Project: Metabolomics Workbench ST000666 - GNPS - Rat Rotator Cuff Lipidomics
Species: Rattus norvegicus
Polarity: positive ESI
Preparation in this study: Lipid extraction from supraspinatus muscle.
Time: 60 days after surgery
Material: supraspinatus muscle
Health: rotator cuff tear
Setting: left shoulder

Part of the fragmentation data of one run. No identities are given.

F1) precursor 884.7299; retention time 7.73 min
|| mz || RelativeIntensity ||
|| 184.0728 || 267 ||
|| 681.5837 || 28 ||
|| 764.6038 || 24 ||
|| 795.6803 || 32 ||
|| 809.6465 || 30 ||
|| 813.6840 || 380 ||
|| 822.6401 || 1000 ||
|| 826.6235 || 33 ||
|| 835.6553 || 40 ||
|| 884.7303 || 210 ||

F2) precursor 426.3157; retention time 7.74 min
|| mz || RelativeIntensity ||
|| 136.9317 || 138 ||
|| 162.9462 || 1000 ||
|| 180.9574 || 355 ||
|| 184.0695 || 117 ||
|| 198.9669 || 94 ||
|| 222.0202 || 180 ||
|| 240.0337 || 165 ||
|| 262.2486 || 170 ||
|| 264.2682 || 763 ||
|| 405.3011 || 77 ||

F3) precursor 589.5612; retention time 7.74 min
|| mz || RelativeIntensity ||
|| 162.9464 || 635 ||
|| 180.9571 || 614 ||
|| 198.9672 || 578 ||
|| 240.0297 || 374 ||
|| 264.2665 || 978 ||
|| 307.3053 || 297 ||
|| 422.3307 || 268 ||
|| 426.3151 || 377 ||
|| 528.3083 || 375 ||
|| 589.5594 || 1000 ||

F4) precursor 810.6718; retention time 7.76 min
|| mz || RelativeIntensity ||
|| 184.0729 || 912 ||
|| 616.1737 || 235 ||
|| 626.5796 || 483 ||
|| 627.5861 || 537 ||
|| 669.5798 || 101 ||
|| 750.5749 || 684 ||
|| 751.5786 || 1000 ||
|| 787.6649 || 143 ||
|| 808.0397 || 52 ||
|| 808.0859 || 48 ||

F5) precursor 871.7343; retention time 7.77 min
|| mz || RelativeIntensity ||
|| 184.0731 || 168 ||
|| 652.5998 || 374 ||
|| 776.5923 || 509 ||
|| 813.6827 || 872 ||
|| 835.6655 || 1000 ||

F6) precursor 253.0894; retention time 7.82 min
|| mz || RelativeIntensity ||
|| 59.0637 || 420 ||
|| 88.9369 || 25 ||
|| 116.9685 || 405 ||
|| 134.9784 || 36 ||
|| 152.9886 || 28 ||
|| 195.0358 || 1000 ||
|| 253.0887 || 62 ||

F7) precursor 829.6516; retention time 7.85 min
|| mz || RelativeIntensity ||
|| 184.0730 || 167 ||
|| 649.6278 || 25 ||
|| 667.6384 || 34 ||
|| 790.6302 || 1000 ||
|| 829.6538 || 309 ||

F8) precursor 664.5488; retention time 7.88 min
|| mz || RelativeIntensity ||
|| 264.2687 || 342 ||
|| 353.2685 || 419 ||
|| 355.2861 || 302 ||
|| 381.3017 || 214 ||
|| 521.4596 || 286 ||
|| 549.4864 || 366 ||
|| 626.5326 || 1000 ||
|| 630.6188 || 804 ||
|| 647.5488 || 166 ||
|| 664.5582 || 774 ||

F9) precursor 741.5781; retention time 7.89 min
|| mz || RelativeIntensity ||
|| 355.2827 || 128 ||
|| 521.4576 || 139 ||
|| 549.4838 || 180 ||
|| 626.5360 || 293 ||
|| 630.6191 || 244 ||
|| 664.4561 || 224 ||
|| 664.5557 || 387 ||
|| 664.6157 || 228 ||
|| 705.5061 || 1000 ||
|| 705.5787 || 237 ||

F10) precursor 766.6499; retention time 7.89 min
|| mz || RelativeIntensity ||
|| 184.0727 || 164 ||
|| 264.2676 || 153 ||
|| 626.5295 || 95 ||
|| 630.6196 || 86 ||
|| 664.5548 || 98 ||
|| 664.6218 || 85 ||
|| 705.5015 || 264 ||
|| 705.5793 || 75 ||
|| 741.5609 || 191 ||
|| 766.6537 || 1000 ||

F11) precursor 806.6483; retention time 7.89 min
|| mz || RelativeIntensity ||
|| 184.0724 || 155 ||
|| 264.2687 || 63 ||
|| 387.2866 || 29 ||
|| 625.5161 || 29 ||
|| 664.6161 || 27 ||
|| 705.5087 || 45 ||
|| 741.5790 || 38 ||
|| 766.5674 || 306 ||
|| 766.6525 || 319 ||
|| 806.6380 || 1000 ||

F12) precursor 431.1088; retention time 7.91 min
|| mz || RelativeIntensity ||
|| 116.9682 || 38 ||
|| 163.1098 || 32 ||
|| 165.0907 || 111 ||
|| 195.0355 || 636 ||
|| 237.0826 || 1000 ||
|| 338.2205 || 22 ||
|| 339.2897 || 919 ||
|| 371.0573 || 31 ||
|| 429.3732 || 472 ||
|| 431.1129 || 51 ||

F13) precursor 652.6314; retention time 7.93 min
|| mz || RelativeIntensity ||
|| 353.2687 || 357 ||
|| 355.2847 || 130 ||
|| 379.2837 || 183 ||
|| 381.3001 || 1000 ||
|| 547.4714 || 347 ||
|| 575.5027 || 327 ||
|| 577.5187 || 113 ||
|| 634.6116 || 152 ||
|| 650.5160 || 107 ||
|| 652.6249 || 199 ||

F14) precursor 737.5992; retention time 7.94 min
|| mz || RelativeIntensity ||
|| 405.3008 || 88 ||
|| 407.3146 || 112 ||
|| 597.4898 || 119 ||
|| 617.5068 || 72 ||
|| 652.5504 || 138 ||
|| 667.5297 || 162 ||
|| 685.5493 || 106 ||
|| 702.5652 || 688 ||
|| 707.5150 || 1000 ||
|| 737.6100 || 149 ||

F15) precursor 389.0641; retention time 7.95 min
|| mz || RelativeIntensity ||
|| 116.9683 || 138 ||
|| 134.9777 || 25 ||
|| 152.9885 || 20 ||
|| 195.0355 || 1000 ||
|| 371.0536 || 207 ||
|| 389.0631 || 47 ||

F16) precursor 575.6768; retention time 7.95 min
|| mz || RelativeIntensity ||
|| 195.0356 || 1000 ||
|| 329.0027 || 24 ||
|| 371.0561 || 195 ||
|| 389.0612 || 40 ||

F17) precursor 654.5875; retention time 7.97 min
|| mz || RelativeIntensity ||
|| 355.2820 || 145 ||
|| 356.2875 || 250 ||
|| 357.2902 || 188 ||
|| 379.2838 || 163 ||
|| 380.2861 || 363 ||
|| 381.2904 || 309 ||
|| 549.4764 || 122 ||
|| 577.5087 || 347 ||
|| 617.5103 || 1000 ||
|| 633.4839 || 377 ||

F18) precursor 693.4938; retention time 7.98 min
|| mz || RelativeIntensity ||
|| 59.0633 || 478 ||
|| 321.2097 || 143 ||
|| 341.3061 || 235 ||
|| 633.4733 || 314 ||
|| 654.5560 || 109 ||
|| 662.5665 || 164 ||
|| 686.2001 || 156 ||
|| 686.5674 || 285 ||
|| 691.5271 || 1000 ||
|| 693.4871 || 222 ||

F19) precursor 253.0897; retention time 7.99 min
|| mz || RelativeIntensity ||
|| 59.0641 || 421 ||
|| 88.9380 || 25 ||
|| 116.9689 || 402 ||
|| 134.9785 || 37 ||
|| 152.9890 || 30 ||
|| 195.0362 || 1000 ||
|| 253.0890 || 64 ||

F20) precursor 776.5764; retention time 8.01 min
|| mz || RelativeIntensity ||
|| 385.2729 || 329 ||
|| 477.3581 || 296 ||
|| 479.3723 || 325 ||
|| 503.3702 || 226 ||
|| 601.5175 || 194 ||
|| 603.5358 || 410 ||
|| 653.5468 || 273 ||
|| 671.5590 || 375 ||
|| 688.1977 || 1000 ||
|| 688.5864 || 595 ||

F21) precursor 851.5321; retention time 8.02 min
|| mz || RelativeIntensity ||
|| 184.0734 || 822 ||
|| 217.0176 || 47 ||
|| 657.5035 || 366 ||
|| 709.6091 || 24 ||
|| 710.6155 || 252 ||
|| 783.6732 || 61 ||
|| 801.6833 || 1000 ||
|| 851.5317 || 96 ||

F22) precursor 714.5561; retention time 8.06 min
|| mz || RelativeIntensity ||
|| 359.0286 || 180 ||
|| 369.3004 || 194 ||
|| 381.3001 || 130 ||
|| 429.0885 || 288 ||
|| 601.5160 || 174 ||
|| 678.5627 || 189 ||
|| 683.5202 || 190 ||
|| 684.1995 || 1000 ||
|| 684.5290 || 155 ||
|| 714.5654 || 664 ||

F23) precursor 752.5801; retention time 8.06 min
|| mz || RelativeIntensity ||
|| 361.2750 || 58 ||
|| 369.2997 || 132 ||
|| 407.3128 || 174 ||
|| 431.3122 || 70 ||
|| 678.5663 || 84 ||
|| 683.5182 || 66 ||
|| 684.1957 || 351 ||
|| 684.5276 || 65 ||
|| 714.5648 || 360 ||
|| 752.5804 || 1000 ||

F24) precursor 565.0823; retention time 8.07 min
|| mz || RelativeIntensity ||
|| 195.0355 || 477 ||
|| 237.0824 || 302 ||
|| 268.9495 || 24 ||
|| 310.9958 || 40 ||
|| 329.0077 || 118 ||
|| 353.0442 || 21 ||
|| 371.0535 || 1000 ||
|| 565.0845 || 62 ||

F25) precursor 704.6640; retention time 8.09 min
|| mz || RelativeIntensity ||
|| 59.0630 || 179 ||
|| 184.0726 || 25 ||
|| 311.2950 || 25 ||
|| 383.3154 || 47 ||
|| 384.3164 || 49 ||
|| 598.4933 || 30 ||
|| 628.6011 || 28 ||
|| 667.5254 || 476 ||
|| 667.6403 || 149 ||
|| 704.6638 || 1000 ||

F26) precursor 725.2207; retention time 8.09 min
|| mz || RelativeIntensity ||
|| 383.3188 || 28 ||
|| 384.3151 || 47 ||
|| 628.5984 || 31 ||
|| 665.0007 || 44 ||
|| 667.5259 || 252 ||
|| 667.6400 || 107 ||
|| 687.2017 || 30 ||
|| 703.5712 || 223 ||
|| 704.5771 || 172 ||
|| 704.6607 || 1000 ||

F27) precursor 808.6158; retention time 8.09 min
|| mz || RelativeIntensity ||
|| 184.0725 || 103 ||
|| 389.3045 || 64 ||
|| 407.3139 || 388 ||
|| 417.3352 || 122 ||
|| 431.3144 || 60 ||
|| 623.5015 || 126 ||
|| 667.5989 || 78 ||
|| 704.6591 || 138 ||
|| 711.5537 || 83 ||
|| 728.5793 || 1000 ||

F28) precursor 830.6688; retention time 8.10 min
|| mz || RelativeIntensity ||
|| 184.0728 || 134 ||
|| 407.3142 || 67 ||
|| 417.3342 || 96 ||
|| 650.6386 || 61 ||
|| 668.6536 || 160 ||
|| 728.5776 || 285 ||
|| 749.5104 || 52 ||
|| 808.5894 || 1000 ||
|| 808.6860 || 85 ||
|| 830.6627 || 399 ||

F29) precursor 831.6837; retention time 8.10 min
|| mz || RelativeIntensity ||
|| 184.0723 || 154 ||
|| 650.6423 || 88 ||
|| 651.6440 || 45 ||
|| 668.6533 || 147 ||
|| 669.6550 || 77 ||
|| 728.5779 || 113 ||
|| 808.5856 || 445 ||
|| 808.6841 || 41 ||
|| 812.6883 || 47 ||
|| 831.6826 || 1000 ||

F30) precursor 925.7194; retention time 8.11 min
|| mz || RelativeIntensity ||
|| 184.0726 || 87 ||
|| 668.6595 || 35 ||
|| 669.6551 || 26 ||
|| 808.5828 || 71 ||
|| 830.5641 || 27 ||
|| 830.6801 || 80 ||
|| 831.5696 || 46 ||
|| 831.6827 || 376 ||
|| 892.5511 || 28 ||
|| 892.6754 || 1000 ||

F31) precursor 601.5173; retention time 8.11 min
|| mz || RelativeIntensity ||
|| 299.2542 || 110 ||
|| 313.2758 || 151 ||
|| 314.2773 || 132 ||
|| 327.2871 || 124 ||
|| 328.2914 || 300 ||
|| 341.3055 || 81 ||
|| 342.2998 || 76 ||
|| 342.3121 || 119 ||
|| 566.5182 || 542 ||
|| 601.5168 || 1000 ||

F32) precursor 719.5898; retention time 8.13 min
|| mz || RelativeIntensity ||
|| 59.0637 || 167 ||
|| 648.6306 || 57 ||
|| 659.4948 || 53 ||
|| 668.5314 || 49 ||
|| 668.5850 || 65 ||
|| 671.5505 || 99 ||
|| 683.5206 || 1000 ||
|| 693.5454 || 227 ||
|| 693.6621 || 45 ||
|| 719.5914 || 666 ||

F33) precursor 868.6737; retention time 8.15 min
|| mz || RelativeIntensity ||
|| 184.0725 || 110 ||
|| 618.6149 || 23 ||
|| 762.5975 || 24 ||
|| 780.5669 || 136 ||
|| 780.6694 || 103 ||
|| 798.6277 || 21 ||
|| 798.6696 || 28 ||
|| 810.6002 || 35 ||
|| 820.6611 || 347 ||
|| 868.6715 || 1000 ||

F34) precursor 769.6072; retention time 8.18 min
|| mz || RelativeIntensity ||
|| 59.0634 || 39 ||
|| 184.0735 || 93 ||
|| 339.2898 || 51 ||
|| 367.3208 || 67 ||
|| 369.3367 || 38 ||
|| 577.5182 || 92 ||
|| 617.5832 || 40 ||
|| 628.5363 || 167 ||
|| 758.5773 || 1000 ||
|| 769.6003 || 787 ||

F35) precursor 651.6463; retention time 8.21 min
|| mz || RelativeIntensity ||
|| 59.0637 || 91 ||
|| 250.2525 || 60 ||
|| 264.2696 || 347 ||
|| 265.2718 || 40 ||
|| 282.2775 || 58 ||
|| 572.5765 || 79 ||
|| 590.5854 || 813 ||
|| 608.5982 || 186 ||
|| 633.6245 || 76 ||
|| 651.6469 || 1000 ||

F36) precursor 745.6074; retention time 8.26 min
|| mz || RelativeIntensity ||
|| 59.0640 || 117 ||
|| 407.3159 || 59 ||
|| 409.3306 || 28 ||
|| 599.4990 || 88 ||
|| 604.5367 || 71 ||
|| 687.5588 || 30 ||
|| 704.5776 || 191 ||
|| 709.5358 || 1000 ||
|| 745.6030 || 716 ||

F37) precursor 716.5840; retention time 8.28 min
|| mz || RelativeIntensity ||
|| 239.2373 || 69 ||
|| 355.2843 || 1000 ||
|| 383.3138 || 228 ||
|| 523.4684 || 340 ||
|| 551.5008 || 344 ||
|| 628.5494 || 457 ||
|| 716.5801 || 90 ||

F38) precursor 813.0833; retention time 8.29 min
|| mz || RelativeIntensity ||
|| 264.2686 || 217 ||
|| 282.2788 || 21 ||
|| 614.6213 || 133 ||
|| 632.6313 || 451 ||
|| 650.6405 || 64 ||
|| 728.5792 || 33 ||
|| 773.6353 || 37 ||
|| 794.6838 || 1000 ||

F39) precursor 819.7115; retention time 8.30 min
|| mz || RelativeIntensity ||
|| 184.0738 || 1000 ||
|| 185.0761 || 27 ||
|| 186.0769 || 26 ||
|| 797.6888 || 61 ||
|| 815.6971 || 544 ||

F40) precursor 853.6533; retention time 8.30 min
|| mz || RelativeIntensity ||
|| 184.0731 || 189 ||
|| 654.6158 || 91 ||
|| 659.5214 || 36 ||
|| 778.6050 || 172 ||
|| 794.5773 || 92 ||
|| 837.6738 || 325 ||
|| 841.7114 || 1000 ||

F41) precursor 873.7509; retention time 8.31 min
|| mz || RelativeIntensity ||
|| 184.0731 || 198 ||
|| 659.5209 || 24 ||
|| 778.6060 || 50 ||
|| 794.5776 || 91 ||
|| 797.6935 || 35 ||
|| 815.6976 || 1000 ||
|| 837.6822 || 77 ||
|| 841.7128 || 281 ||
|| 853.6710 || 816 ||
|| 873.7523 || 440 ||

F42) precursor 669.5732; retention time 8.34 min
|| mz || RelativeIntensity ||
|| 239.2364 || 52 ||
|| 265.2540 || 67 ||
|| 355.2847 || 466 ||
|| 381.3004 || 1000 ||
|| 383.3164 || 292 ||
|| 409.3298 || 140 ||
|| 549.4865 || 591 ||
|| 577.5172 || 476 ||
|| 651.6443 || 770 ||
|| 654.5685 || 192 ||

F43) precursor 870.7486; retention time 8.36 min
|| mz || RelativeIntensity ||
|| 59.0643 || 17 ||
|| 184.0738 || 26 ||
|| 264.2683 || 15 ||
|| 632.6306 || 50 ||
|| 669.5485 || 15 ||
|| 781.5672 || 123 ||
|| 781.6524 || 78 ||
|| 794.6841 || 129 ||
|| 812.6958 || 35 ||
|| 870.7447 || 1000 ||

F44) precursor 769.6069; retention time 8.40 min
|| mz || RelativeIntensity ||
|| 383.3138 || 79 ||
|| 407.3146 || 88 ||
|| 409.3306 || 107 ||
|| 625.5155 || 161 ||
|| 628.5374 || 92 ||
|| 692.5774 || 89 ||
|| 695.5696 || 322 ||
|| 713.5748 || 74 ||
|| 730.5931 || 1000 ||
|| 769.6073 || 205 ||

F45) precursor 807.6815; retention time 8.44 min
|| mz || RelativeIntensity ||
|| 184.0731 || 324 ||
|| 467.3714 || 236 ||
|| 493.3890 || 567 ||
|| 577.5131 || 254 ||
|| 706.5916 || 245 ||
|| 706.6797 || 915 ||
|| 754.5930 || 441 ||
|| 766.5759 || 749 ||
|| 766.6528 || 894 ||
|| 807.6744 || 1000 ||

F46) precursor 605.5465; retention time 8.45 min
|| mz || RelativeIntensity ||
|| 217.0173 || 18 ||
|| 252.2690 || 22 ||
|| 264.2685 || 237 ||
|| 265.2713 || 77 ||
|| 282.2789 || 35 ||
|| 283.2831 || 9 ||
|| 411.0467 || 16 ||
|| 586.5952 || 30 ||
|| 587.5951 || 27 ||
|| 605.5515 || 1000 ||

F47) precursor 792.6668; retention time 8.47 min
|| mz || RelativeIntensity ||
|| 184.0724 || 46 ||
|| 493.3869 || 302 ||
|| 519.4012 || 119 ||
|| 577.5165 || 53 ||
|| 599.4996 || 54 ||
|| 603.5337 || 154 ||
|| 651.5291 || 98 ||
|| 685.5364 || 1000 ||
|| 718.5937 || 200 ||
|| 792.6682 || 736 ||

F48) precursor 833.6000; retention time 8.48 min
|| mz || RelativeIntensity ||
|| 184.0733 || 336 ||
|| 811.7040 || 21 ||
|| 829.7137 || 1000 ||
|| 833.6017 || 609 ||

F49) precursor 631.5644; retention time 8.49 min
|| mz || RelativeIntensity ||
|| 252.2688 || 101 ||
|| 262.2515 || 432 ||
|| 263.2570 || 313 ||
|| 264.2685 || 1000 ||
|| 265.2717 || 714 ||
|| 282.2790 || 140 ||
|| 283.2826 || 127 ||
|| 287.2375 || 97 ||
|| 428.4220 || 293 ||
|| 613.6088 || 411 ||

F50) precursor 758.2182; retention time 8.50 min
|| mz || RelativeIntensity ||
|| 281.0512 || 120 ||
|| 299.0613 || 39 ||
|| 341.0178 || 50 ||
|| 355.0698 || 50 ||
|| 415.0367 || 45 ||
|| 429.0880 || 86 ||
|| 503.1058 || 124 ||
|| 671.6089 || 27 ||
|| 721.6069 || 231 ||
|| 758.2191 || 1000 ||

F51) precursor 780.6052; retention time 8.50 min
|| mz || RelativeIntensity ||
|| 281.0513 || 108 ||
|| 299.0608 || 172 ||
|| 359.0265 || 102 ||
|| 415.0361 || 94 ||
|| 429.0882 || 110 ||
|| 503.1051 || 153 ||
|| 721.6060 || 94 ||
|| 758.2194 || 1000 ||
|| 758.5675 || 77 ||
|| 780.5992 || 251 ||

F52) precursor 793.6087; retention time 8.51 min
|| mz || RelativeIntensity ||
|| 197.0797 || 62 ||
|| 494.3907 || 29 ||
|| 604.5385 || 28 ||
|| 652.5398 || 29 ||
|| 711.5504 || 56 ||
|| 729.5686 || 26 ||
|| 758.2190 || 231 ||
|| 780.5642 || 274 ||
|| 780.6600 || 30 ||
|| 793.6114 || 1000 ||

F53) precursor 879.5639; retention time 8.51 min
|| mz || RelativeIntensity ||
|| 217.0174 || 44 ||
|| 575.5078 || 39 ||
|| 613.4802 || 58 ||
|| 685.5355 || 484 ||
|| 711.5509 || 47 ||
|| 738.6490 || 54 ||
|| 793.6121 || 222 ||
|| 811.6123 || 376 ||
|| 869.6776 || 1000 ||
|| 879.5657 || 140 ||

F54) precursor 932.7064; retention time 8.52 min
|| mz || RelativeIntensity ||
|| 575.5026 || 188 ||
|| 589.4814 || 85 ||
|| 613.4824 || 199 ||
|| 615.4934 || 50 ||
|| 685.5375 || 98 ||
|| 745.5964 || 54 ||
|| 869.7150 || 337 ||
|| 879.7209 || 151 ||
|| 897.7432 || 85 ||
|| 904.7545 || 1000 ||

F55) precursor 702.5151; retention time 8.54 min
|| mz || RelativeIntensity ||
|| 355.2831 || 120 ||
|| 369.2992 || 758 ||
|| 383.3153 || 359 ||
|| 407.3163 || 169 ||
|| 523.4701 || 108 ||
|| 537.4877 || 407 ||
|| 551.5016 || 99 ||
|| 575.5006 || 452 ||
|| 642.5651 || 1000 ||
|| 702.5056 || 120 ||

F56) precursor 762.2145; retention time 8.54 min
|| mz || RelativeIntensity ||
|| 184.0720 || 31 ||
|| 397.3307 || 233 ||
|| 469.3330 || 53 ||
|| 575.5006 || 38 ||
|| 601.5130 || 55 ||
|| 623.4992 || 67 ||
|| 637.5168 || 32 ||
|| 711.5518 || 1000 ||
|| 742.5944 || 669 ||
|| 762.2168 || 334 ||

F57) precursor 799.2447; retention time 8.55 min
|| mz || RelativeIntensity ||
|| 59.0635 || 80 ||
|| 217.0169 || 524 ||
|| 397.3298 || 79 ||
|| 411.0458 || 1000 ||
|| 605.0737 || 295 ||
|| 711.5518 || 484 ||
|| 742.5971 || 266 ||
|| 762.2186 || 268 ||
|| 762.5845 || 164 ||
|| 799.2449 || 793 ||

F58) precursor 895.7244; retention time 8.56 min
|| mz || RelativeIntensity ||
|| 184.0721 || 252 ||
|| 264.2674 || 105 ||
|| 613.4822 || 168 ||
|| 615.4981 || 114 ||
|| 628.6388 || 115 ||
|| 646.6462 || 269 ||
|| 799.2468 || 111 ||
|| 808.7015 || 650 ||
|| 826.6854 || 1000 ||
|| 877.7348 || 108 ||

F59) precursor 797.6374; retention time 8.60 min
|| mz || RelativeIntensity ||
|| 435.3466 || 71 ||
|| 437.3631 || 64 ||
|| 524.3989 || 45 ||
|| 551.4976 || 44 ||
|| 651.5367 || 46 ||
|| 739.5840 || 52 ||
|| 747.5510 || 81 ||
|| 747.6219 || 221 ||
|| 756.6112 || 966 ||
|| 797.6398 || 1000 ||

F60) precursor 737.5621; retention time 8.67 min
|| mz || RelativeIntensity ||
|| 407.3145 || 50 ||
|| 409.3311 || 111 ||
|| 433.3290 || 74 ||
|| 435.3461 || 77 ||
|| 437.3621 || 43 ||
|| 599.4994 || 66 ||
|| 627.5320 || 186 ||
|| 715.5881 || 74 ||
|| 732.6118 || 648 ||
|| 737.5670 || 1000 ||

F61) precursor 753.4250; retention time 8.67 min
|| mz || RelativeIntensity ||
|| 627.5261 || 37 ||
|| 732.6110 || 168 ||
|| 737.5677 || 1000 ||
|| 753.4246 || 348 ||

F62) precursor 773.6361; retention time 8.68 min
|| mz || RelativeIntensity ||
|| 59.0627 || 84 ||
|| 184.0717 || 37 ||
|| 379.3919 || 19 ||
|| 550.4890 || 17 ||
|| 627.5392 || 28 ||
|| 732.6124 || 79 ||
|| 737.5708 || 426 ||
|| 753.4272 || 373 ||
|| 753.5615 || 222 ||
|| 773.6370 || 1000 ||

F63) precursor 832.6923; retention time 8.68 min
|| mz || RelativeIntensity ||
|| 184.0724 || 141 ||
|| 559.4299 || 33 ||
|| 575.5008 || 70 ||
|| 601.5129 || 34 ||
|| 737.5666 || 85 ||
|| 753.4289 || 65 ||
|| 773.6318 || 494 ||
|| 797.6663 || 61 ||
|| 815.6735 || 57 ||
|| 832.6857 || 1000 ||

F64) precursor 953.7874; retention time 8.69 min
|| mz || RelativeIntensity ||
|| 184.0727 || 60 ||
|| 575.4985 || 79 ||
|| 576.5062 || 46 ||
|| 773.6349 || 95 ||
|| 797.6575 || 45 ||
|| 815.6816 || 47 ||
|| 832.5822 || 444 ||
|| 832.6885 || 1000 ||
|| 918.7272 || 45 ||
|| 935.7270 || 78 ||

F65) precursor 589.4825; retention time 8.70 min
|| mz || RelativeIntensity ||
|| 201.0424 || 46 ||
|| 395.0731 || 106 ||
|| 575.4180 || 27 ||
|| 575.4980 || 1000 ||
|| 589.4904 || 349 ||

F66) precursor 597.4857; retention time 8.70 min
|| mz || RelativeIntensity ||
|| 201.0414 || 40 ||
|| 219.0544 || 51 ||
|| 337.2807 || 22 ||
|| 395.0716 || 157 ||
|| 575.5012 || 1000 ||
|| 589.4922 || 488 ||
|| 597.4855 || 864 ||

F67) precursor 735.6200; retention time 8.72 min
|| mz || RelativeIntensity ||
|| 59.0635 || 45 ||
|| 184.0717 || 27 ||
|| 579.5340 || 28 ||
|| 599.4977 || 25 ||
|| 644.6298 || 99 ||
|| 662.5384 || 470 ||
|| 699.4808 || 41 ||
|| 699.5518 || 1000 ||
|| 735.6188 || 178 ||

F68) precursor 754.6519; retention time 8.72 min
|| mz || RelativeIntensity ||
|| 397.3313 || 110 ||
|| 603.5308 || 371 ||
|| 644.6343 || 70 ||
|| 662.5374 || 485 ||
|| 699.5498 || 924 ||
|| 727.5721 || 117 ||
|| 735.5734 || 151 ||
|| 735.6211 || 250 ||
|| 744.6070 || 1000 ||
|| 754.6549 || 176 ||

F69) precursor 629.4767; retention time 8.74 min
|| mz || RelativeIntensity ||
|| 57.0717 || 11 ||
|| 71.0895 || 8 ||
|| 145.1002 || 9 ||
|| 149.0923 || 6 ||
|| 151.1143 || 6 ||
|| 159.1198 || 9 ||
|| 275.2029 || 22 ||
|| 293.2115 || 292 ||
|| 627.4766 || 18 ||
|| 629.4767 || 1000 ||

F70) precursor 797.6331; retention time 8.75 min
|| mz || RelativeIntensity ||
|| 59.0629 || 65 ||
|| 184.0727 || 44 ||
|| 411.3462 || 74 ||
|| 651.5322 || 31 ||
|| 737.5215 || 35 ||
|| 756.6121 || 215 ||
|| 761.5701 || 1000 ||
|| 797.6420 || 377 ||

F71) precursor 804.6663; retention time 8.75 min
|| mz || RelativeIntensity ||
|| 184.0720 || 71 ||
|| 411.3466 || 39 ||
|| 601.5146 || 138 ||
|| 621.4761 || 26 ||
|| 651.5306 || 38 ||
|| 737.5201 || 60 ||
|| 756.6149 || 158 ||
|| 761.5664 || 1000 ||
|| 797.6376 || 634 ||
|| 804.6657 || 492 ||

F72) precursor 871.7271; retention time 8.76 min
|| mz || RelativeIntensity ||
|| 184.0723 || 87 ||
|| 577.5173 || 77 ||
|| 589.4827 || 73 ||
|| 601.5144 || 135 ||
|| 615.4960 || 149 ||
|| 761.5712 || 396 ||
|| 797.6379 || 226 ||
|| 804.5582 || 173 ||
|| 804.6710 || 371 ||
|| 871.7198 || 1000 ||

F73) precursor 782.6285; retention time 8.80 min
|| mz || RelativeIntensity ||
|| 184.0734 || 244 ||
|| 197.0812 || 176 ||
|| 437.3611 || 92 ||
|| 695.5385 || 27 ||
|| 709.5556 || 59 ||
|| 727.5658 || 1000 ||

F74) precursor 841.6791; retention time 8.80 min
|| mz || RelativeIntensity ||
|| 184.0729 || 183 ||
|| 547.4746 || 92 ||
|| 561.4497 || 50 ||
|| 585.4514 || 46 ||
|| 613.4797 || 90 ||
|| 727.5638 || 192 ||
|| 782.5651 || 1000 ||
|| 783.5708 || 53 ||
|| 823.7192 || 50 ||
|| 841.6912 || 717 ||

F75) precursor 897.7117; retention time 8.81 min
|| mz || RelativeIntensity ||
|| 195.0361 || 176 ||
|| 575.5017 || 150 ||
|| 599.5024 || 158 ||
|| 603.5331 || 146 ||
|| 613.4843 || 156 ||
|| 615.4963 || 273 ||
|| 825.6931 || 345 ||
|| 841.6836 || 214 ||
|| 851.7125 || 1000 ||
|| 860.7224 || 963 ||

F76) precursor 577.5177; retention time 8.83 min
|| mz || RelativeIntensity ||
|| 239.2373 || 13 ||
|| 265.2504 || 13 ||
|| 383.3139 || 32 ||
|| 409.3298 || 113 ||
|| 573.4850 || 465 ||
|| 577.5159 || 1000 ||

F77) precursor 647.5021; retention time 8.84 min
|| mz || RelativeIntensity ||
|| 313.2703 || 34 ||
|| 341.3045 || 122 ||
|| 369.3280 || 27 ||
|| 573.4814 || 117 ||
|| 577.5179 || 473 ||
|| 607.4876 || 68 ||
|| 607.5639 || 1000 ||
|| 625.5783 || 21 ||
|| 642.6055 || 84 ||
|| 647.4984 || 662 ||

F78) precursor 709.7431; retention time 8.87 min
|| mz || RelativeIntensity ||
|| 409.3314 || 930 ||
|| 410.3351 || 880 ||
|| 411.3472 || 354 ||
|| 412.3505 || 356 ||
|| 435.3467 || 333 ||
|| 436.3503 || 415 ||
|| 575.5020 || 216 ||
|| 576.5054 || 596 ||
|| 603.5328 || 284 ||
|| 604.5365 || 1000 ||

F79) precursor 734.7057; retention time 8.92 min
|| mz || RelativeIntensity ||
|| 407.3154 || 335 ||
|| 409.3304 || 137 ||
|| 435.3464 || 884 ||
|| 437.3619 || 959 ||
|| 463.3785 || 124 ||
|| 573.4861 || 150 ||
|| 601.5170 || 1000 ||
|| 629.5483 || 460 ||
|| 672.6246 || 155 ||
|| 717.6006 || 221 ||

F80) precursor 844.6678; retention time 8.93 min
|| mz || RelativeIntensity ||
|| 184.0727 || 510 ||
|| 195.0354 || 255 ||
|| 407.3154 || 86 ||
|| 435.3467 || 252 ||
|| 437.3613 || 293 ||
|| 601.5168 || 462 ||
|| 629.5447 || 180 ||
|| 734.6247 || 432 ||
|| 786.5985 || 129 ||
|| 790.5684 || 1000 ||

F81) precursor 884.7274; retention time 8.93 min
|| mz || RelativeIntensity ||
|| 184.0737 || 87 ||
|| 573.4849 || 98 ||
|| 575.4995 || 72 ||
|| 587.4638 || 100 ||
|| 613.4766 || 79 ||
|| 844.7302 || 95 ||
|| 849.6927 || 70 ||
|| 867.7039 || 197 ||
|| 872.7099 || 897 ||
|| 884.7213 || 1000 ||

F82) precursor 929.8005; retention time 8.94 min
|| mz || RelativeIntensity ||
|| 59.0636 || 47 ||
|| 599.4973 || 30 ||
|| 601.5162 || 32 ||
|| 632.4896 || 29 ||
|| 853.7286 || 144 ||
|| 888.7490 || 121 ||
|| 894.7198 || 41 ||
|| 902.4672 || 28 ||
|| 912.7341 || 28 ||
|| 919.7464 || 1000 ||

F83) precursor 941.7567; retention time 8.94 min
|| mz || RelativeIntensity ||
|| 601.5174 || 25 ||
|| 632.4915 || 33 ||
|| 853.7278 || 38 ||
|| 888.7472 || 30 ||
|| 894.7256 || 36 ||
|| 919.7451 || 324 ||
|| 923.7615 || 26 ||
|| 929.4869 || 143 ||
|| 929.7827 || 1000 ||
|| 941.7487 || 760 ||

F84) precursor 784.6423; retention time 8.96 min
|| mz || RelativeIntensity ||
|| 184.0731 || 142 ||
|| 463.3768 || 73 ||
|| 465.3902 || 50 ||
|| 597.4885 || 31 ||
|| 623.4971 || 31 ||
|| 713.5665 || 230 ||
|| 739.5824 || 641 ||
|| 767.6192 || 40 ||
|| 775.6471 || 554 ||
|| 784.6334 || 1000 ||

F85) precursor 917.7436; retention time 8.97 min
|| mz || RelativeIntensity ||
|| 277.2155 || 43 ||
|| 599.4998 || 101 ||
|| 601.5148 || 34 ||
|| 611.4650 || 29 ||
|| 613.4796 || 271 ||
|| 615.4935 || 20 ||
|| 637.4818 || 20 ||
|| 882.7498 || 20 ||
|| 893.7161 || 1000 ||

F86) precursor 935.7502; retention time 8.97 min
|| mz || RelativeIntensity ||
|| 599.4986 || 53 ||
|| 613.4797 || 86 ||
|| 615.4918 || 35 ||
|| 616.4976 || 36 ||
|| 882.7501 || 34 ||
|| 893.7177 || 497 ||
|| 900.7667 || 40 ||
|| 917.7226 || 1000 ||
|| 918.7250 || 65 ||
|| 918.7630 || 32 ||

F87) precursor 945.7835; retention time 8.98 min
|| mz || RelativeIntensity ||
|| 59.0643 || 26 ||
|| 893.7148 || 53 ||
|| 900.7673 || 16 ||
|| 917.7155 || 142 ||
|| 918.7217 || 22 ||
|| 935.7291 || 717 ||
|| 945.7788 || 1000 ||

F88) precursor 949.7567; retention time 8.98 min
|| mz || RelativeIntensity ||
|| 59.0635 || 21 ||
|| 893.7151 || 22 ||
|| 917.7044 || 40 ||
|| 917.7616 || 32 ||
|| 935.7231 || 379 ||
|| 945.7046 || 45 ||
|| 945.7797 || 1000 ||

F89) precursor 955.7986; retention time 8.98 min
|| mz || RelativeIntensity ||
|| 59.0633 || 28 ||
|| 578.5180 || 18 ||
|| 604.5289 || 11 ||
|| 917.7171 || 19 ||
|| 920.7374 || 16 ||
|| 935.7256 || 135 ||
|| 945.7723 || 427 ||
|| 949.7671 || 483 ||
|| 955.7975 || 1000 ||

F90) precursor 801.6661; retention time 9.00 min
|| mz || RelativeIntensity ||
|| 59.0633 || 96 ||
|| 184.0726 || 93 ||
|| 441.2877 || 45 ||
|| 545.4546 || 35 ||
|| 591.3898 || 31 ||
|| 647.4582 || 788 ||
|| 675.5483 || 52 ||
|| 737.5690 || 52 ||
|| 737.6342 || 455 ||
|| 801.6750 || 1000 ||

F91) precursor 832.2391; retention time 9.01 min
|| mz || RelativeIntensity ||
|| 184.0729 || 93 ||
|| 281.0493 || 32 ||
|| 355.0690 || 134 ||
|| 545.4567 || 34 ||
|| 551.4966 || 37 ||
|| 647.4570 || 457 ||
|| 737.5656 || 34 ||
|| 737.6435 || 278 ||
|| 801.6718 || 1000 ||
|| 832.2380 || 636 ||

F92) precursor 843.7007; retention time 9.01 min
|| mz || RelativeIntensity ||
|| 184.0724 || 108 ||
|| 355.0693 || 54 ||
|| 549.4866 || 44 ||
|| 587.4653 || 62 ||
|| 589.4781 || 45 ||
|| 647.4565 || 76 ||
|| 737.6364 || 51 ||
|| 801.6757 || 201 ||
|| 832.2386 || 251 ||
|| 843.7121 || 1000 ||

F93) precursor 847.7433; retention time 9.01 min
|| mz || RelativeIntensity ||
|| 184.0726 || 134 ||
|| 549.4871 || 68 ||
|| 561.4483 || 31 ||
|| 575.5028 || 45 ||
|| 587.4660 || 68 ||
|| 589.4839 || 54 ||
|| 647.4576 || 39 ||
|| 801.6769 || 83 ||
|| 832.2438 || 113 ||
|| 843.7136 || 1000 ||

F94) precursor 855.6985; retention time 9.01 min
|| mz || RelativeIntensity ||
|| 184.0727 || 81 ||
|| 549.4885 || 61 ||
|| 573.4686 || 93 ||
|| 575.4998 || 116 ||
|| 598.4909 || 66 ||
|| 599.4963 || 76 ||
|| 801.6671 || 57 ||
|| 832.2444 || 74 ||
|| 843.7108 || 706 ||
|| 847.7048 || 1000 ||

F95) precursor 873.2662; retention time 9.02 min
|| mz || RelativeIntensity ||
|| 184.0728 || 44 ||
|| 573.4650 || 26 ||
|| 575.5026 || 45 ||
|| 598.4856 || 29 ||
|| 599.4927 || 50 ||
|| 843.7098 || 131 ||
|| 847.7014 || 177 ||
|| 855.5858 || 20 ||
|| 855.7319 || 1000 ||
|| 873.2598 || 64 ||

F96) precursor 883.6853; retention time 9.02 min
|| mz || RelativeIntensity ||
|| 184.0732 || 69 ||
|| 575.5027 || 54 ||
|| 599.4936 || 57 ||
|| 603.5288 || 38 ||
|| 843.7171 || 103 ||
|| 847.7017 || 133 ||
|| 855.7289 || 1000 ||
|| 872.7089 || 257 ||
|| 872.7694 || 79 ||
|| 873.2655 || 76 ||

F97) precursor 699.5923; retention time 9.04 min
|| mz || RelativeIntensity ||
|| 395.3161 || 106 ||
|| 397.3293 || 394 ||
|| 409.3325 || 218 ||
|| 423.3446 || 283 ||
|| 575.5023 || 67 ||
|| 577.5181 || 339 ||
|| 591.5334 || 281 ||
|| 646.6457 || 288 ||
|| 696.6148 || 1000 ||
|| 699.5961 || 159 ||

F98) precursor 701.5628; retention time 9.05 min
|| mz || RelativeIntensity ||
|| 397.3299 || 319 ||
|| 409.3295 || 161 ||
|| 423.3480 || 300 ||
|| 577.5173 || 317 ||
|| 591.5297 || 303 ||
|| 646.6539 || 325 ||
|| 696.6127 || 1000 ||
|| 699.4927 || 176 ||
|| 699.6017 || 314 ||
|| 701.5709 || 836 ||

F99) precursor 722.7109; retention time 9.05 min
|| mz || RelativeIntensity ||
|| 407.3141 || 175 ||
|| 421.3292 || 212 ||
|| 423.3457 || 1000 ||
|| 425.3612 || 497 ||
|| 449.3606 || 187 ||
|| 575.5012 || 188 ||
|| 603.5328 || 832 ||
|| 617.5477 || 251 ||
|| 696.6149 || 141 ||
|| 701.5636 || 238 ||

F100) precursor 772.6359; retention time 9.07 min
|| mz || RelativeIntensity ||
|| 184.0737 || 93 ||
|| 185.1328 || 18 ||
|| 287.2363 || 28 ||
|| 313.2541 || 108 ||
|| 425.3504 || 104 ||
|| 451.3794 || 73 ||
|| 473.3627 || 21 ||
|| 631.5413 || 33 ||
|| 653.5499 || 50 ||
|| 772.6418 || 1000 ||

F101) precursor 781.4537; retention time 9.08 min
|| mz || RelativeIntensity ||
|| 184.0730 || 87 ||
|| 425.3607 || 37 ||
|| 451.3774 || 41 ||
|| 471.3463 || 59 ||
|| 597.4725 || 43 ||
|| 772.5224 || 48 ||
|| 772.5554 || 52 ||
|| 772.5844 || 100 ||
|| 772.6365 || 512 ||
|| 781.4567 || 1000 ||

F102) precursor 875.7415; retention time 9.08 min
|| mz || RelativeIntensity ||
|| 547.4669 || 203 ||
|| 563.4641 || 102 ||
|| 575.5029 || 53 ||
|| 587.4668 || 101 ||
|| 589.4781 || 94 ||
|| 615.4940 || 184 ||
|| 825.6940 || 61 ||
|| 843.7028 || 165 ||
|| 860.7260 || 647 ||
|| 875.7417 || 1000 ||

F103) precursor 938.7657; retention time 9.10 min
|| mz || RelativeIntensity ||
|| 575.5017 || 90 ||
|| 593.5081 || 33 ||
|| 617.5090 || 35 ||
|| 623.4984 || 44 ||
|| 903.7379 || 135 ||
|| 921.7476 || 83 ||
|| 927.7706 || 40 ||
|| 931.7006 || 70 ||
|| 931.7952 || 697 ||
|| 938.7645 || 1000 ||

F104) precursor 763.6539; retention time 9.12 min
|| mz || RelativeIntensity ||
|| 184.0729 || 61 ||
|| 421.3311 || 81 ||
|| 439.3752 || 68 ||
|| 451.3791 || 182 ||
|| 475.3752 || 71 ||
|| 573.4801 || 73 ||
|| 575.5014 || 78 ||
|| 629.5482 || 140 ||
|| 748.6396 || 1000 ||
|| 763.6492 || 260 ||

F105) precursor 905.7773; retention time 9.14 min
|| mz || RelativeIntensity ||
|| 549.4847 || 33 ||
|| 563.4675 || 26 ||
|| 565.4808 || 45 ||
|| 575.5018 || 76 ||
|| 589.4819 || 108 ||
|| 591.4952 || 50 ||
|| 617.5123 || 30 ||
|| 845.7123 || 26 ||
|| 862.7410 || 221 ||
|| 905.7766 || 1000 ||

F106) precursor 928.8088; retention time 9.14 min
|| mz || RelativeIntensity ||
|| 59.0637 || 183 ||
|| 599.5034 || 358 ||
|| 601.5168 || 384 ||
|| 613.4810 || 291 ||
|| 615.4968 || 833 ||
|| 629.4783 || 92 ||
|| 893.7278 || 100 ||
|| 895.7328 || 467 ||
|| 911.7310 || 105 ||
|| 912.7604 || 1000 ||

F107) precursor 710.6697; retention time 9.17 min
|| mz || RelativeIntensity ||
|| 265.2529 || 46 ||
|| 383.3151 || 98 ||
|| 409.3305 || 513 ||
|| 411.3457 || 922 ||
|| 437.3611 || 921 ||
|| 439.3774 || 76 ||
|| 549.4855 || 87 ||
|| 577.5164 || 1000 ||
|| 605.5482 || 539 ||
|| 693.6009 || 37 ||

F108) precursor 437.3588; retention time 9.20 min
|| mz || RelativeIntensity ||
|| 99.0834 || 20 ||
|| 217.0175 || 1000 ||
|| 411.0476 || 138 ||
|| 411.2544 || 27 ||
|| 411.3467 || 663 ||
|| 437.3636 || 566 ||

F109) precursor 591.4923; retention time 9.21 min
|| mz || RelativeIntensity ||
|| 573.4851 || 54 ||
|| 575.5015 || 462 ||
|| 577.5168 || 1000 ||
|| 591.4979 || 348 ||

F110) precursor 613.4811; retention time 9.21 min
|| mz || RelativeIntensity ||
|| 277.2135 || 57 ||
|| 573.4866 || 34 ||
|| 575.5010 || 281 ||
|| 577.5136 || 654 ||
|| 591.4950 || 457 ||
|| 591.6036 || 24 ||
|| 613.4808 || 1000 ||

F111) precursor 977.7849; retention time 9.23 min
|| mz || RelativeIntensity ||
|| 575.5025 || 77 ||
|| 591.4946 || 71 ||
|| 601.5175 || 63 ||
|| 615.4951 || 57 ||
|| 623.5039 || 46 ||
|| 663.4965 || 57 ||
|| 895.7318 || 272 ||
|| 919.7396 || 94 ||
|| 936.7595 || 576 ||
|| 977.7894 || 1000 ||

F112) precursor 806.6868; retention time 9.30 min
|| mz || RelativeIntensity ||
|| 184.0730 || 122 ||
|| 549.4869 || 64 ||
|| 551.5001 || 61 ||
|| 575.4997 || 77 ||
|| 577.5171 || 152 ||
|| 762.6587 || 54 ||
|| 767.6130 || 1000 ||
|| 803.6193 || 68 ||
|| 803.6786 || 727 ||
|| 806.6832 || 365 ||

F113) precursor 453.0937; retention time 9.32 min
|| mz || RelativeIntensity ||
|| 217.0180 || 534 ||
|| 259.0639 || 1000 ||
|| 453.0878 || 322 ||

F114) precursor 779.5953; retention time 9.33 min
|| mz || RelativeIntensity ||
|| 423.3456 || 325 ||
|| 425.3602 || 441 ||
|| 451.3773 || 172 ||
|| 549.4865 || 312 ||
|| 577.5165 || 127 ||
|| 591.5333 || 108 ||
|| 605.5479 || 354 ||
|| 619.5594 || 118 ||
|| 724.6406 || 1000 ||
|| 779.6008 || 329 ||

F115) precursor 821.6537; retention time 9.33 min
|| mz || RelativeIntensity ||
|| 423.3455 || 131 ||
|| 425.3602 || 172 ||
|| 451.3745 || 111 ||
|| 549.4836 || 159 ||
|| 577.5160 || 79 ||
|| 591.5316 || 85 ||
|| 605.5450 || 205 ||
|| 724.6428 || 623 ||
|| 779.6064 || 391 ||
|| 821.6562 || 1000 ||

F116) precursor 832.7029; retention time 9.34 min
|| mz || RelativeIntensity ||
|| 549.4871 || 54 ||
|| 573.4859 || 85 ||
|| 575.5018 || 573 ||
|| 577.5173 || 167 ||
|| 603.5318 || 129 ||
|| 724.6481 || 55 ||
|| 815.6703 || 48 ||
|| 821.6554 || 144 ||
|| 829.7000 || 804 ||
|| 832.7025 || 1000 ||

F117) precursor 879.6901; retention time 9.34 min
|| mz || RelativeIntensity ||
|| 59.0633 || 110 ||
|| 552.5043 || 101 ||
|| 573.4811 || 118 ||
|| 575.5002 || 753 ||
|| 577.5165 || 279 ||
|| 603.5336 || 169 ||
|| 606.4771 || 95 ||
|| 829.6962 || 535 ||
|| 832.5810 || 180 ||
|| 832.7004 || 1000 ||

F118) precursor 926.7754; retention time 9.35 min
|| mz || RelativeIntensity ||
|| 575.5002 || 68 ||
|| 595.4658 || 56 ||
|| 599.4991 || 115 ||
|| 601.5153 || 858 ||
|| 603.5287 || 178 ||
|| 613.4807 || 87 ||
|| 615.4958 || 1000 ||
|| 617.5115 || 747 ||
|| 897.7473 || 314 ||
|| 914.7746 || 777 ||
